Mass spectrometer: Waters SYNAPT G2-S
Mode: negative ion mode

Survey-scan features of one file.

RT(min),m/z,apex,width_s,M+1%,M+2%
2.28,212.385,1.1e3,5,-,-
2.28,212.442,9.5e2,10,-,-
2.28,701.132,7.2e2,4,-,-
2.28,212.400,6.8e2,5,-,-
2.28,306.101,6.7e2,6,-,-
2.28,107.050,6.4e2,15,-,-
2.28,212.289,4.3e2,6,-,-
2.28,103.003,3.9e2,6,-,-
2.28,289.003,3.5e2,13,-,-
2.28,212.318,3.3e2,6,-,-
2.28,304.051,2.9e2,7,-,-
2.30,675.102,4.3e3,3,-,-
2.30,415.160,3.8e3,5,-,-
2.30,636.154,3.6e3,5,32,-
2.30,285.170,3.1e3,3,-,-
2.30,167.034,1.9e3,4,-,-
2.30,294.100,1.7e3,3,-,-
2.30,272.991,8.9e2,23,-,-
2.30,212.450,6.9e2,6,-,-
2.30,636.198,6.3e2,7,-,-
2.30,212.272,3.9e2,7,-,-
2.30,212.377,3.9e2,13,-,-
2.30,288.000,3.6e2,5,-,-
2.30,212.300,3.3e2,9,-,-
2.32,273.091,3.5e3,4,-,-
2.32,242.012,2.3e3,11,-,-
2.32,462.968,1.4e3,14,-,-
2.32,248.096,1.2e3,5,-,-
2.32,481.007,1.1e3,15,-,-
2.32,207.066,1.0e3,3,-,-
2.32,630.188,8.8e2,6,-,-
2.32,212.458,8.4e2,10,-,-
2.32,263.002,5.9e2,11,-,-
2.32,212.423,4.4e2,10,-,-
2.32,777.225,3.1e2,6,-,-
2.32,375.085,3.0e2,6,-,-
2.33,614.190,2.5e3,4,36,-
2.33,321.154,2.2e3,8,28,-
2.33,425.011,2.2e3,13,31,-
2.33,291.958,1.6e3,13,-,-
2.33,333.083,1.3e3,4,-,-
2.33,465.989,1.1e3,13,-,-
2.33,297.060,7.4e2,9,-,-
2.33,442.037,7.1e2,11,-,-
2.33,655.048,5.6e2,11,-,-
2.33,444.008,5.3e2,7,-,-
2.33,726.153,4.9e2,4,-,-
2.33,120.045,3.4e2,10,-,-
2.35,461.074,3.3e3,6,23,-
2.35,674.083,2.4e3,4,-,-
2.35,290.106,1.5e3,8,-,-
2.35,447.093,1.3e3,9,-,-
2.35,352.142,1.1e3,3,-,-
2.35,227.129,8.4e2,10,-,-
2.35,405.213,5.2e2,7,-,-
2.35,560.142,3.9e2,7,-,-
2.35,375.165,3.7e2,17,-,-
2.37,314.099,2.5e3,6,-,-
2.37,461.070,1.6e3,9,48,-
2.37,491.122,5.7e2,5,-,-
2.37,158.082,5.3e2,5,-,-
2.37,300.135,5.0e2,5,-,-
2.37,212.359,4.8e2,11,-,-
2.37,281.100,3.9e2,7,-,-
2.39,523.181,1.6e3,5,-,-
2.39,389.180,1.4e3,5,-,-
2.39,609.145,1.2e3,6,-,-
2.39,419.193,1.1e3,8,-,-
2.39,736.189,1.1e3,8,-,-
2.39,365.182,1.1e3,8,-,-
2.39,261.044,7.7e2,5,-,-
2.39,822.153,7.2e2,6,-,-
2.41,256.064,3.7e3,4,-,-
2.41,213.076,3.3e3,6,-,-
2.41,595.130,2.3e3,4,-,-
2.41,199.097,9.9e2,10,-,-
2.41,169.086,8.7e2,6,-,-
2.41,285.134,5.6e2,19,-,-
2.41,152.035,5.3e2,8,-,-
2.41,616.207,4.5e2,5,-,-
2.41,204.069,3.9e2,5,-,-
2.41,359.137,3.7e2,12,-,-
2.41,374.128,3.6e2,20,-,-
2.41,261.134,3.5e2,10,-,-
2.41,429.049,3.2e2,8,-,-
2.41,348.112,3.1e2,9,-,-
2.41,243.016,2.7e2,6,-,-
2.43,347.134,3.7e3,8,-,-
2.43,236.059,3.6e3,8,-,-
2.43,415.161,3.4e3,5,-,-
2.43,353.033,2.4e3,33,-,-
2.43,203.128,1.9e3,6,-,-
2.43,483.096,1.8e3,13,27,-
2.43,628.170,1.7e3,5,-,-
2.43,269.045,1.7e3,6,-,-
2.43,258.135,1.3e3,6,-,-
2.43,361.113,1.1e3,6,-,-
2.43,778.128,9.9e2,6,-,-
2.43,482.002,8.1e2,7,-,-
2.43,364.047,7.4e2,7,-,-
2.43,272.151,5.9e2,7,-,-
2.43,834.120,4.4e2,8,-,-
2.43,229.107,4.1e2,15,-,-
2.45,676.097,3.2e3,4,-,-
2.45,259.028,2.3e3,4,-,-
2.45,565.119,2.2e3,6,-,-
2.45,495.979,1.1e3,11,-,-
2.45,276.091,9.4e2,4,-,-
2.45,345.118,8.9e2,7,-,-
2.45,270.991,8.9e2,10,-,-
2.45,171.102,7.9e2,6,-,-
2.45,621.109,7.1e2,15,-,-
2.45,259.118,3.8e2,17,-,-
2.45,286.128,3.7e2,8,-,-
2.45,463.970,3.5e2,12,-,-
2.47,279.018,2.2e3,5,-,-
2.47,523.145,1.3e3,4,-,-
2.47,247.019,1.3e3,11,-,-
2.47,431.192,1.2e3,4,-,-
2.47,214.109,7.9e2,5,-,-
2.47,838.151,5.3e2,6,-,-
2.47,212.435,4.0e2,7,-,-
2.48,170.082,4.1e3,4,-,-
2.48,336.072,3.0e3,3,-,-
2.48,537.198,1.4e3,4,-,-
2.48,157.086,1.3e3,4,-,-
2.48,228.124,1.2e3,4,-,-
2.48,242.103,7.9e2,3,-,-
2.48,429.213,7.4e2,4,-,-
2.48,167.071,2.9e2,15,-,-
2.50,456.157,2.6e3,5,24,-
2.50,290.106,1.6e3,4,-,-
2.50,405.213,1.5e3,5,-,-
2.50,240.124,1.5e3,6,-,-
2.50,308.117,8.4e2,8,-,-
2.50,511.055,7.2e2,14,-,-
2.50,433.207,4.8e2,14,-,-
2.50,510.016,4.1e2,5,-,-
2.50,357.074,2.9e2,7,-,-
2.52,239.092,4.1e3,4,-,-
2.52,677.118,4.1e3,4,37,-
2.52,121.029,3.4e3,3,-,-
2.52,217.108,3.4e3,5,-,-
2.52,666.090,3.0e3,5,34,-
2.52,160.040,2.0e3,7,18,-
2.52,274.005,1.7e3,11,-,-
2.52,258.135,1.6e3,3,-,-
2.52,371.134,1.3e3,7,-,-
2.52,227.128,1.2e3,6,-,-
2.52,144.045,1.1e3,8,-,-
2.52,453.079,8.9e2,4,-,-
2.52,131.036,8.1e2,4,-,-
2.52,529.067,7.8e2,6,-,-
2.52,260.059,7.4e2,4,-,-
2.52,331.102,5.8e2,8,-,-
2.52,195.066,4.9e2,16,-,-
2.52,833.286,4.7e2,4,-,-
2.52,700.101,4.0e2,5,-,-
2.52,111.008,3.9e2,43,-,-
2.52,149.060,3.8e2,19,-,-
2.52,624.166,3.5e2,4,-,-
2.52,649.146,3.2e2,8,-,-
2.53,239.997,2.9e3,10,-,-
2.53,201.113,2.9e3,4,-,-
2.53,404.194,2.8e3,4,-,-
2.53,287.022,2.3e3,8,12,-
2.53,379.212,2.0e3,3,-,-
2.53,625.141,1.6e3,21,-,-
2.53,135.045,1.5e3,10,-,-
2.53,535.109,1.5e3,4,-,-
2.53,302.034,1.4e3,10,-,-
2.53,127.076,1.3e3,4,-,-
2.53,318.101,1.1e3,4,-,-
2.53,413.145,9.8e2,9,-,-
2.53,651.191,8.9e2,7,-,-
2.53,235.119,7.6e2,6,-,-
2.53,351.068,7.3e2,4,-,-
2.53,289.164,6.2e2,5,-,-
2.53,291.017,5.3e2,10,-,-
2.53,155.107,5.1e2,8,-,-
2.53,445.208,4.6e2,19,-,-
2.53,301.038,2.7e2,12,-,-
2.55,377.196,2.0e3,6,-,-
2.55,208.061,1.4e3,5,-,-
2.55,334.133,1.4e3,6,-,-
2.55,289.038,1.3e3,12,-,-
2.55,377.180,1.1e3,5,-,-
2.55,345.039,7.4e2,11,-,-
2.55,287.056,5.9e2,10,-,-
2.55,637.104,5.9e2,11,-,-
2.55,178.026,5.7e2,13,-,-
2.55,311.070,5.3e2,9,-,-
2.55,404.172,4.7e2,7,-,-
2.55,181.051,4.4e2,16,-,-
2.55,513.106,3.1e2,8,-,-
2.55,207.066,2.8e2,7,-,-
2.57,130.998,3.6e3,5,-,-
2.57,103.003,2.0e3,6,-,-
2.57,417.176,1.1e3,8,29,-
2.57,407.192,6.8e2,4,-,-
